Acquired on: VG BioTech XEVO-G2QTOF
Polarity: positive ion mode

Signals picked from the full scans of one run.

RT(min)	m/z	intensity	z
2.34	137.059	3.1e2	-
2.34	171.991	2.5e2	-
2.34	158.005	1.5e2	-
2.34	96.960	1.3e2	-
2.35	141.958	3.6e2	-
2.35	251.138	3.3e2	-
2.35	148.061	1.3e2	-
2.35	98.984	1.3e2	-
2.35	153.125	1.4e2	-
2.35	308.087	1.4e2	-
2.36	195.122	2.2e2	-
2.36	154.989	1.8e2	-
2.36	127.075	1.5e2	-
2.37	169.982	1.4e2	-
2.37	169.976	3.1e2	-
2.38	154.992	2.2e2	-
2.38	186.953	2.1e2	-
2.38	251.135	2.5e2	-
2.38	171.995	2.0e2	-
2.38	184.984	1.8e2	-
2.38	199.988	1.9e2	-
2.38	308.093	1.4e2	-
2.38	127.072	1.1e2	-
2.39	156.964	1.3e2	-
2.39	346.032	1.3e2	-
2.39	186.956	3.5e2	-
2.39	154.987	1.5e2	-
2.39	197.076	1.3e2	-
2.39	331.081	1.5e2	-
2.40	202.109	1.8e2	-
2.40	148.062	1.6e2	-
2.40	151.034	1.2e2	-
2.40	171.994	2.2e2	-
2.41	111.020	2.6e2	-
2.41	331.072	2.1e2	-
2.41	89.506	1.2e2	-
2.41	182.985	2.4e2	-
2.41	171.067	1.6e2	-
2.41	113.059	1.6e2	-
2.42	113.057	2.0e2	-
2.42	157.132	1.6e2	-
2.43	111.017	1.6e2	-
2.43	166.088	1.8e2	-
2.44	518.152	2.8e2	-
2.44	156.962	1.6e2	-
2.44	482.215	1.4e2	-
2.44	660.168	2.0e2	-
2.45	341.071	1.5e2	-
2.45	381.076	1.2e2	-
2.45	195.065	1.5e2	-
2.45	726.229	1.4e2	-
2.45	763.104	1.8e2	-
2.46	692.194	3.4e2	-
2.46	356.108	2.7e2	-
2.46	499.101	1.4e2	-
2.46	519.141	1.2e2	-
2.46	281.097	1.2e2	-
2.46	199.983	2.4e2	-
2.46	449.050	1.2e2	-
2.46	139.038	1.1e2	-
2.47	705.160	2.5e2	-
2.47	393.056	2.4e2	-
2.47	707.184	2.1e2	-
2.47	181.050	1.9e2	-
2.47	396.125	2.5e2	-
2.47	327.106	2.1e2	-
2.47	309.095	1.6e2	-
2.47	135.047	1.2e2	-
2.47	353.081	1.2e2	-
2.48	689.170	2.5e2	-
2.48	726.217	2.4e2	1
2.48	762.117	2.2e2	-
2.48	151.036	2.0e2	-
2.48	157.051	1.6e2	-
2.49	193.067	1.5e2	-
2.49	736.155	1.4e2	-
2.49	113.967	1.3e2	-
2.49	745.134	1.2e2	-
2.52	327.112	2.0e2	-
2.52	397.192	2.0e2	-
2.52	186.959	2.6e2	-
2.52	158.002	2.1e2	-
2.52	171.992	1.9e2	-
2.52	338.092	1.6e2	-
2.52	111.983	1.4e2	-
2.52	154.988	2.0e2	-
2.53	155.069	1.5e2	-
2.53	111.046	1.2e2	-
2.53	169.086	1.2e2	-
2.54	110.022	1.6e2	-
2.55	128.947	2.8e2	-
2.55	115.076	1.8e2	-
2.55	127.076	1.2e2	-
2.55	335.117	1.2e2	-
2.55	149.930	1.2e2	-
2.56	169.974	2.7e2	-
2.56	105.070	1.8e2	-
2.56	111.020	3.4e2	-
2.56	186.955	2.7e2	-
2.56	182.986	2.5e2	-
2.57	169.978	3.0e2	-
2.57	169.086	1.7e2	-
2.57	335.113	1.5e2	-
2.57	89.505	1.3e2	-
2.57	122.092	1.2e2	-
2.57	156.967	1.8e2	-
2.57	112.018	1.8e2	-
2.57	130.048	1.4e2	-
2.57	199.987	1.6e2	-
2.57	691.198	1.5e2	-
2.57	98.982	1.3e2	-
2.58	518.138	1.6e2	-
2.58	517.155	1.5e2	-
2.58	158.003	1.4e2	-
2.58	335.121	1.4e2	-
2.58	135.103	1.3e2	-
2.58	110.019	3.2e2	-
2.59	171.151	1.5e2	-
2.59	182.986	2.1e2	-
2.59	515.126	1.7e2	-
2.59	186.958	2.4e2	-
2.59	184.983	1.2e2	-
2.59	138.053	1.9e2	-
2.59	153.090	1.4e2	-
2.60	113.059	1.4e2	-
2.60	147.930	1.4e2	-
2.60	171.148	1.1e2	-
2.60	709.180	2.4e2	1
2.61	113.963	1.6e2	-
2.61	517.130	2.7e2	-
2.61	164.040	1.2e2	-
2.61	265.157	2.9e2	-
2.62	277.103	1.8e2	-
2.63	186.953	2.3e2	-
2.63	239.149	2.2e2	-
2.63	115.076	1.7e2	-
2.64	760.081	2.7e2	-
2.64	709.197	2.5e2	-
2.65	398.136	3.0e2	-
2.65	760.105	2.2e2	-
2.65	763.134	1.8e2	-
2.65	761.101	1.8e2	-
2.65	129.053	1.6e2	-
2.65	148.064	1.6e2	-
2.65	217.538	1.4e2	-
2.65	175.060	1.2e2	-
2.66	763.096	3.2e2	-
2.69	1471.287	2.8e2	-
2.69	395.057	2.7e2	1
2.69	335.083	2.5e2	-
2.69	1115.163	2.1e2	-
2.69	358.117	1.8e2	-
2.69	1471.335	1.7e2	-
2.69	601.084	1.3e2	-
2.71	1114.199	3.1e2	1
2.71	307.081	2.0e2	-
2.71	1118.183	1.7e2	-
2.71	139.038	1.6e2	-
2.72	335.075	3.6e2	-
2.72	728.158	2.0e2	-
2.72	374.069	1.3e2	-
2.73	289.114	2.2e2	-
2.73	186.055	1.8e2	-
2.73	163.009	1.4e2	-
2.73	392.147	1.3e2	-
2.73	728.672	1.2e2	-
2.75	288.016	2.6e2	-
2.76	178.025	1.4e2	-
2.76	454.022	1.3e2	-
2.76	377.077	1.1e2	-
2.77	498.005	2.6e2	-
2.77	449.032	2.3e2	-
2.77	153.127	1.4e2	-
2.77	165.046	1.1e2	-
2.78	238.057	1.7e2	-
2.78	308.091	1.4e2	-
2.78	448.186	1.3e2	-
2.78	354.106	1.2e2	-
2.79	146.060	1.8e2	-
2.79	313.095	1.2e2	-
2.79	153.092	1.1e2	-
2.80	207.067	1.6e2	-
2.80	144.083	1.3e2	-
2.82	189.079	2.9e2	-
2.82	179.037	2.4e2	-
2.83	152.107	1.9e2	-
2.83	114.090	1.4e2	-
2.84	137.060	2.3e2	-
2.84	158.081	1.8e2	-
2.85	128.951	3.0e2	-
2.85	341.085	1.3e2	-
2.85	179.028	2.3e2	-
2.85	182.982	2.3e2	-
2.85	691.201	1.9e2	-
2.85	341.090	1.2e2	-
2.87	127.075	1.2e2	-
2.87	325.094	1.1e2	-
2.88	177.056	2.5e2	-
2.88	774.238	2.4e2	-
2.89	171.993	2.8e2	-
2.89	147.928	1.4e2	-
2.90	707.182	1.8e2	-
2.90	157.999	1.2e2	-
2.91	517.138	1.8e2	-
2.91	354.096	1.3e2	-
2.91	113.962	1.1e2	-
2.91	111.021	2.8e2	-
2.91	691.189	1.4e2	-
2.92	153.090	1.8e2	-
2.93	709.201	2.3e2	-
2.93	127.079	1.2e2	-
2.93	627.168	2.5e2	-
2.94	199.988	1.8e2	-
2.94	707.167	1.3e2	-
2.97	128.953	1.9e2	-
2.97	190.088	1.4e2	-
2.97	120.079	1.2e2	-
2.98	113.962	1.3e2	-
2.98	180.103	1.9e2	-
2.99	169.976	3.0e2	-
2.99	154.989	1.7e2	-
3.01	148.059	1.3e2	-
3.01	128.951	3.5e2	-
3.01	325.067	1.7e2	-
3.01	111.983	1.2e2	-
3.01	179.032	1.5e2	-
3.01	709.204	1.5e2	-
3.03	186.955	3.1e2	-
3.03	112.018	1.4e2	-
3.03	149.073	1.4e2	-
3.04	450.130	1.1e2	-
3.05	450.101	1.8e2	-
3.05	418.602	1.4e2	-
3.06	795.179	2.2e2	-
3.06	182.986	1.8e2	-
3.06	153.127	1.2e2	-
3.07	148.050	2.4e2	-
3.07	454.019	1.3e2	-
3.08	181.086	2.7e2	-
3.08	181.045	2.5e2	-
3.08	353.088	1.8e2	-
3.09	141.958	1.9e2	-
3.12	153.131	1.8e2	-
3.12	131.070	2.4e2	-
3.14	760.227	2.9e2	-
3.14	393.048	1.5e2	-
3.15	795.172	1.6e2	-
3.15	113.963	1.3e2	-
3.15	142.122	1.2e2	-
3.16	612.179	1.8e2	-
3.16	472.241	3.0e2	-
3.17	354.095	2.0e2	-
3.19	165.051	2.2e2	-
3.19	159.965	1.1e2	-
3.19	112.016	1.6e2	-
3.20	127.073	1.7e2	-
3.21	171.990	1.9e2	-
3.21	368.111	3.5e2	-
3.21	414.178	2.4e2	-
3.21	196.073	1.8e2	-
3.21	512.030	1.4e2	1
3.21	183.100	1.3e2	-
3.21	169.084	1.2e2	-
3.23	409.072	1.5e2	-
3.23	112.018	1.3e2	-
3.23	199.988	1.3e2	-
3.26	141.957	1.8e2	-
3.26	169.977	3.5e2	-
3.26	456.079	2.4e2	-
3.26	127.077	2.2e2	-
3.26	154.992	1.9e2	-
3.27	295.100	2.0e2	-
3.27	202.950	2.2e2	-
3.27	171.099	1.3e2	-
3.28	182.986	2.0e2	-
3.28	199.983	1.6e2	-
3.28	185.120	1.3e2	-
3.28	408.178	2.4e2	-
3.28	409.179	2.2e2	-
3.28	457.115	2.0e2	-
3.28	371.222	1.5e2	-
3.28	112.019	1.2e2	-
3.28	158.000	1.4e2	-
3.29	182.080	1.5e2	-
3.29	154.987	1.4e2	-
3.29	472.247	2.5e2	-
3.29	371.228	1.6e2	-
3.30	186.955	3.0e2	-
3.30	325.136	1.8e2	-
3.30	196.068	1.4e2	-
3.30	127.041	1.2e2	-
3.30	147.046	1.2e2	-
3.30	171.991	3.3e2	-
3.30	169.974	2.5e2	-
3.30	472.237	1.7e2	-
3.30	184.985	1.3e2	-
3.31	374.142	3.0e2	-
3.31	141.958	1.4e2	-
3.31	149.934	1.4e2	-
3.31	112.015	1.3e2	-
3.32	396.070	1.7e2	-
3.32	159.963	1.2e2	-
3.32	167.104	1.2e2	-
3.32	158.003	2.0e2	-
3.32	391.077	1.4e2	-
3.32	110.019	3.1e2	-
3.32	381.077	1.2e2	-
3.33	167.108	1.6e2	-
3.33	375.064	1.6e2	-
3.33	393.061	1.6e2	-
3.33	199.991	1.2e2	-
3.34	186.953	2.6e2	-
3.34	178.056	1.9e2	-
3.35	182.984	2.4e2	-
3.35	171.137	1.3e2	-
3.35	199.986	1.8e2	-
3.36	112.015	1.6e2	-
3.36	164.044	1.5e2	-
3.36	111.984	1.5e2	-
3.36	90.505	1.3e2	-
3.36	190.958	1.2e2	-
3.37	175.144	1.6e2	-
3.37	153.126	1.4e2	-
3.38	175.149	2.3e2	-
3.38	199.989	1.4e2	-
3.38	377.146	1.2e2	-
3.38	171.099	1.6e2	-
3.38	227.164	2.2e2	-
3.38	308.093	1.2e2	-
3.39	355.102	1.8e2	-
3.39	167.143	1.6e2	-
3.39	154.987	1.6e2	-
3.39	393.056	1.3e2	-
3.39	427.172	2.0e2	-
3.39	151.110	1.6e2	-
3.39	188.955	1.2e2	-
3.40	355.098	2.4e2	-
3.40	199.986	1.7e2	-
3.40	171.995	1.5e2	-
3.40	404.155	2.7e2	-
3.40	141.958	2.4e2	-
3.40	202.953	1.8e2	-
3.43	112.016	2.4e2	-
3.43	127.072	1.6e2	-
3.44	186.954	2.9e2	-
3.44	209.156	2.0e2	-
3.44	432.284	1.2e2	-
3.44	195.063	3.5e2	-
3.44	113.962	2.0e2	-
3.44	184.985	2.0e2	-
3.44	98.984	1.4e2	-
3.45	154.990	1.8e2	-
3.45	202.948	1.7e2	-
3.45	113.060	1.4e2	-
3.45	177.060	2.2e2	-
3.45	451.147	1.4e2	-
3.45	415.248	1.4e2	-
3.45	167.109	1.2e2	-
3.46	96.959	1.5e2	-
3.46	141.089	1.1e2	-
3.46	451.163	2.4e2	-
3.46	517.136	1.9e2	-
3.46	330.191	1.3e2	-
3.46	421.148	1.7e2	-
3.47	425.152	3.2e2	-
3.47	149.095	1.9e2	-
3.48	189.126	3.2e2	-
3.48	182.987	2.9e2	-
3.48	208.143	2.7e2	-
3.48	169.971	2.4e2	-
3.48	432.255	1.8e2	-
3.48	400.220	1.7e2	-
3.48	163.111	1.2e2	-
3.48	183.103	1.2e2	-
3.49	225.149	1.9e2	-
3.49	215.071	1.9e2	-
3.49	167.104	1.6e2	-
3.49	151.112	1.6e2	-
3.49	186.958	2.6e2	-
3.49	171.993	2.1e2	-
3.49	425.162	2.0e2	-
3.52	169.977	2.8e2	-
3.53	128.953	2.4e2	-
3.53	197.116	1.8e2	-
3.54	112.018	2.4e2	-
3.54	202.953	2.0e2	-
3.54	182.991	1.5e2	-
3.55	169.972	1.6e2	-
3.55	164.042	1.3e2	-
3.56	182.982	1.1e2	-
3.56	153.131	1.4e2	-
3.57	492.201	1.4e2	-
3.57	337.085	2.8e2	-
3.57	487.107	1.2e2	-
3.57	167.109	1.2e2	-
3.57	295.102	1.6e2	-
3.60	153.054	2.8e2	-
3.60	128.952	3.3e2	-
3.61	199.989	2.2e2	-
3.61	177.051	1.5e2	-
